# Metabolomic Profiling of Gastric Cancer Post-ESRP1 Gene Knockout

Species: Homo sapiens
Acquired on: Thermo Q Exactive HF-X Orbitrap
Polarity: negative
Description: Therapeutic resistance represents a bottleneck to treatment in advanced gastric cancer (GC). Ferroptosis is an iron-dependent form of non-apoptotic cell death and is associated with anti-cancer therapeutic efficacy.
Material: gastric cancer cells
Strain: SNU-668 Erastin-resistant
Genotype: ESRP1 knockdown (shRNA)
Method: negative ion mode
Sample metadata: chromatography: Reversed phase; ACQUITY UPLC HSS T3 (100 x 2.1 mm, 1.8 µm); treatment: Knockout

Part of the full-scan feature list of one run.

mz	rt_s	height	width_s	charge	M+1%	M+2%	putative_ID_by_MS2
336.8586	1	2.6e7	1	-	-	-
146.9378	1	2.3e7	1	1	3	-
326.8297	1	1.4e7	1	-	-	-
316.8008	1	6.8e6	1	-	-	-
132.8669	1	5.4e6	1	-	-	-
328.8265	1	4.6e6	1	-	-	-
318.7977	1	4.2e6	1	-	-	-
197.8892	1	4.0e6	1	-	-	-
190.9278	1	6.6e7	1	1	3	1
308.8637	1	2.1e7	1	-	-	-
298.8348	1	1.0e7	1	-	-	-
123.9454	1	5.9e6	1	-	-	-
188.9325	1	4.2e6	1	-	-	-
187.8603	2	9.4e6	1	-	-	-
160.8412	2	2.6e7	2	1	3	96
164.8353	2	8.1e6	2	-	-	-
91.0026	2	3.9e7	2	-	-	-
116.9275	3	3.4e7	2	-	-	-
205.8391	3	1.3e7	22	-	-	-
207.8362	3	1.3e7	22	-	-	-
209.8333	3	4.2e6	22	-	-	-
91.0025	4	3.9e7	1	-	-	-
197.8074	5	3.7e7	22	1	3	47
195.8103	5	2.9e7	22	1	2	-
115.9197	5	5.1e6	8	1	8	4
116.9274	6	6.1e7	2	1	0	3
117.9276	6	7.6e6	7	1	8	-
91.0025	6	3.9e7	3	-	-	-
148.9488	8	5.3e6	15	-	-	-
91.0026	12	3.9e7	4	-	-	-
91.0026	14	3.7e7	1	-	-	-
158.9777	16	8.6e6	1	-	-	-
96.9590	17	6.7e6	19	-	-	-
91.0027	17	3.4e7	1	-	-	-
158.9777	18	7.9e6	1	-	-	-
91.0026	19	3.7e7	2	-	-	-
89.0233	19	1.6e7	1	-	-	-
89.0233	20	1.6e7	3	-	-	-
91.0026	21	3.8e7	3	-	-	-
91.0026	23	4.1e7	2	-	-	-
138.9200	23	3.9e6	3	1	15	75
148.9489	24	1.4e7	2	1	2	45
262.9300	24	6.8e6	2	1	25	63
158.9778	24	3.6e7	3	1	2	14
272.9589	24	1.1e7	2	1	26	27
159.9784	24	4.3e6	3	1	14	5
226.9657	25	1.5e7	1	1	11	15
294.9532	25	9.4e6	2	1	15	13
362.9407	25	8.8e6	2	1	16	13
112.9846	25	9.5e7	1	1	2	1
248.9604	25	1.9e7	1	1	5	2
316.9477	25	1.3e7	1	1	6	-
180.9724	25	1.1e7	2	1	4	-
332.9218	25	6.4e6	1	1	5	-
384.9350	25	5.4e6	1	-	-	-
264.9344	25	5.4e6	1	-	-	-
400.9089	25	4.0e6	1	1	8	-
254.9264	26	1.2e7	1	-	-	-
322.9137	26	6.0e6	1	-	-	-
338.8875	26	4.7e6	1	-	-	-
259.0225	26	4.6e6	2	1	6	-
213.0853	26	4.5e6	3	1	9	-
164.9564	26	3.2e7	2	1	2	1
289.0331	26	9.3e6	2	1	10	-	C7H14O10P-
104.9528	26	9.2e6	1	-	-	-
128.9586	26	9.2e6	3	1	2	8
232.9442	26	8.3e6	1	-	-	-
270.9004	26	5.4e6	1	-	-	-
96.9686	26	1.0e8	2	-	-	-
112.9846	26	8.0e7	2	-	-	-
244.8975	26	5.4e6	2	-	-	-
180.9304	26	4.2e6	2	-	-	-
92.9270	27	5.5e7	1	-	-	-
94.9240	27	3.6e7	1	-	-	-
102.9558	27	4.2e7	2	-	-	-
118.9298	27	8.4e6	2	-	-	-
225.0613	27	4.5e6	2	-	-	-
222.0493	27	4.3e6	1	-	-	-
108.9009	27	2.0e7	7	-	-	-
104.0343	27	2.0e7	2	1	4	-
110.8979	27	1.3e7	4	-	-	-
161.9932	27	5.2e6	2	-	-	-
154.0614	28	5.1e7	2	1	7	-
131.0453	28	4.2e7	3	1	5	-
82.9708	28	8.9e6	11	-	-	-
173.1037	28	6.3e6	3	1	8	-	C6H13N4O2-
152.8828	28	4.5e6	8	-	-	-
150.8858	28	4.4e6	8	-	-	-
214.0482	28	3.9e6	4	-	-	-	C5H13NO6P-
132.0293	28	4.4e7	2	1	5	-
145.0610	28	3.4e7	3	1	5	-	C5H10N2O3 [M-H]-
168.0424	28	2.4e7	3	1	5	1
80.9738	28	2.2e7	11	-	-	-
215.0324	28	2.0e7	3	1	7	36
218.0351	28	1.5e7	3	1	7	35
118.0500	28	1.4e7	3	1	5	-
161.0560	28	6.5e6	2	-	-	-
242.0797	28	6.4e6	3	1	10	-	C7H17NO6P-
212.8864	28	4.5e6	9	-	-	-
96.9685	29	1.3e8	5	1	0	-
146.0450	29	1.1e8	3	1	6	1
174.0877	29	3.6e7	2	1	7	-
131.0817	29	3.3e7	2	1	6	-
195.0505	29	3.0e7	2	1	7	-
245.0431	29	1.7e7	2	1	8	28
134.8937	29	1.7e7	2	-	-	-
132.9453	29	1.2e7	3	-	-	-
217.0480	29	9.6e6	2	1	6	34
128.0344	29	8.9e6	3	-	-	-
160.8412	29	8.4e6	2	-	-	-
162.8383	29	7.5e6	2	-	-	-
210.0646	29	7.3e6	2	1	5	35	C6H13N3O3 [M+Cl]-
204.0040	29	6.9e6	2	-	-	-
377.0852	29	6.1e6	3	1	14	28
136.8907	29	5.4e6	2	-	-	-
197.8074	29	5.2e6	2	-	-	-
170.8325	29	4.8e6	3	-	-	-
195.8103	29	3.9e6	2	-	-	-
187.0372	29	3.9e6	2	-	-	-
606.0736	29	1.5e7	2	1	16	-
308.0986	30	1.3e7	2	1	12	-	C11H18NO9-
175.0717	30	5.9e6	2	-	-	-
256.0593	30	2.9e7	3	1	9	32
185.0216	30	8.1e6	2	-	-	-
323.0284	31	2.4e7	3	1	11	5
362.0505	31	8.3e6	2	1	12	-
346.0555	31	4.8e6	2	-	-	-	C10H13N5O7P-
303.0500	32	6.8e6	5	1	9	29
96.9210	32	6.4e6	4	-	-	-
279.0389	32	8.5e7	5	1	10	31
135.0303	32	4.8e7	7	1	6	-	C5H3N4O-
267.0735	32	3.1e7	5	1	11	-
243.0620	32	1.9e7	5	1	11	-
102.9558	32	8.8e6	4	-	-	-
111.0189	32	7.3e6	5	-	-	-
170.9014	33	6.7e6	11	-	-	-
89.0233	33	5.9e7	1	-	-	-
151.0253	33	4.5e7	5	1	5	-
154.9274	34	3.6e7	11	-	-	-
156.9245	34	1.3e7	10	-	-	-
274.8871	34	4.9e6	6	-	-	-
87.0077	34	4.6e6	6	-	-	-
78.9580	34	4.2e7	11	-	-	-
128.0343	34	2.4e7	5	1	6	-	C5H6NO3-
280.0352	34	5.5e6	5	-	-	-
96.9685	35	1.6e8	6	-	-	-
216.9280	35	1.6e7	6	-	-	-
132.9453	35	1.4e7	7	-	-	-
125.0000	35	9.5e6	2	1	5	-
89.0234	35	4.8e8	2	1	4	-
133.0133	35	1.0e8	5	1	5	-
174.0400	35	3.6e7	5	1	8	-
306.0763	35	2.6e7	3	1	11	2
194.9459	35	1.4e7	5	-	-	-
115.0026	35	7.7e6	5	1	7	-
171.0072	35	5.6e6	7	-	-	-
176.9352	35	5.4e6	5	-	-	-
328.0582	35	4.8e6	7	-	-	-
134.9424	35	4.7e6	7	-	-	-
320.0619	35	4.0e6	4	1	12	-
336.8871	35	3.9e6	5	-	-	-
275.0173	36	7.2e6	6	1	8	-	C6H12O10P-
125.0001	36	1.3e7	3	1	4	39
187.0006	36	9.2e6	12	-	-	-
96.9590	37	1.4e7	32	-	-	-
132.0293	37	1.3e7	4	-	-	-
606.0734	37	1.9e7	10	1	18	6
89.0387	37	1.0e7	6	1	4	-
565.0466	37	4.8e6	11	1	18	-	Uridine diphosphate glucose, C15H24N2O17P2 [M-H]-
92.9269	37	1.8e7	5	-	-	-
197.8073	37	1.2e7	5	-	-	-
162.8382	37	1.1e7	5	1	3	33
195.8103	37	8.4e6	5	-	-	-
199.8044	37	6.9e6	5	-	-	-
160.8412	38	1.1e7	5	-	-	-
89.0199	39	4.7e6	4	-	-	-
91.0026	40	3.2e7	16	-	-	-
323.0283	40	2.1e7	5	1	11	-
208.9827	41	4.5e6	16	-	-	-
89.0201	42	4.9e6	6	-	-	-
116.9275	42	5.3e6	90	-	-	-
89.0188	43	4.4e6	2	-	-	-
579.0260	43	7.9e6	14	1	17	-	Uridine 5'-diphosphoglucuronic acid, C15H22N2O18P2 [M-H]-
134.8937	43	4.5e6	7	-	-	-
346.0554	44	8.6e6	3	1	10	-	C10H13N5O7P-
111.0189	45	5.6e6	9	1	6	-
89.0233	45	6.9e8	6	1	4	1
174.0400	45	2.6e7	4	1	6	-
362.0504	45	1.9e7	4	1	11	2
187.0412	45	1.3e7	13	1	8	-
201.0375	46	1.1e7	10	1	6	-
125.0001	46	6.3e6	5	-	-	-
306.0763	46	3.4e7	5	1	11	4
146.9821	46	1.5e7	17	1	4	38
328.0582	46	7.2e6	5	1	10	5
89.0234	47	5.2e8	3	-	-	-
92.9269	48	1.2e7	5	-	-	-
94.9239	48	7.9e6	7	-	-	-
91.0026	50	3.5e7	6	-	-	-
540.0529	50	4.6e6	8	1	18	-
